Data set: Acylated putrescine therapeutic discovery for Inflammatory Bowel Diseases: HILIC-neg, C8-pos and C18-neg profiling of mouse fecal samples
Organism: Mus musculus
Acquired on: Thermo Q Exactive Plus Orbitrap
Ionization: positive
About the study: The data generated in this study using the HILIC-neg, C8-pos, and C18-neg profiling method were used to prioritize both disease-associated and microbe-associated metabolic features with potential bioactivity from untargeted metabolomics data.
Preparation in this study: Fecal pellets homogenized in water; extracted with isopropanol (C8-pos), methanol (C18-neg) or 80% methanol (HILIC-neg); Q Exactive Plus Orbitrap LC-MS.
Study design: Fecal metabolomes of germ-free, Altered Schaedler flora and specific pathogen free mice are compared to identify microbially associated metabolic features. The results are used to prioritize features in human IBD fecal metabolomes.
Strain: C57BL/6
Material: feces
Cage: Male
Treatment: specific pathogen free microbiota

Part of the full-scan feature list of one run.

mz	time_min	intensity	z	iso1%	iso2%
664.585	5.73	7.2e5	1	46	11
716.513	5.73	5.8e5	2	77	-
435.346	5.74	6.9e5	1	28	-
591.459	5.74	7.4e5	1	37	-
694.502	5.74	6.0e5	1	39	-
569.477	5.75	1.8e6	1	39	8
538.386	5.75	7.9e5	1	38	-
269.226	5.75	4.3e5	-	-	-
518.405	5.76	4.3e5	1	32	-
695.003	5.76	4.3e5	-	-	-
395.214	5.76	3.6e5	1	24	-
425.304	5.76	9.0e5	1	30	-
523.360	5.76	4.9e5	-	-	-
348.289	5.77	1.5e6	1	26	-
631.464	5.77	4.0e5	-	-	-
353.245	5.77	7.3e5	1	21	-
329.245	5.78	4.0e5	-	-	-
609.483	5.78	1.4e6	1	49	10
305.245	5.78	1.4e6	1	18	-
389.197	5.78	1.1e6	-	-	-
885.720	5.78	5.5e5	1	61	21
379.262	5.78	4.9e5	1	27	-
452.313	5.78	4.8e5	1	21	-
380.246	5.78	4.7e5	-	-	-
403.213	5.78	4.3e5	1	22	-
354.336	5.78	3.7e5	-	-	-
381.231	5.78	1.3e6	1	22	-
923.668	5.78	9.1e5	1	48	-
929.685	5.78	4.3e5	1	66	23
367.215	5.79	5.8e5	-	-	-
975.776	5.79	1.4e6	1	59	20
406.297	5.79	1.4e6	-	-	-
363.286	5.79	1.2e6	1	22	-
353.236	5.79	5.9e5	1	24	-
374.306	5.79	5.1e5	1	30	-
485.271	5.79	4.7e5	-	-	-
508.376	5.79	3.7e5	-	-	-
430.331	5.80	1.4e6	-	-	-
409.310	5.80	1.0e6	1	26	-
719.560	5.80	9.2e5	1	39	-
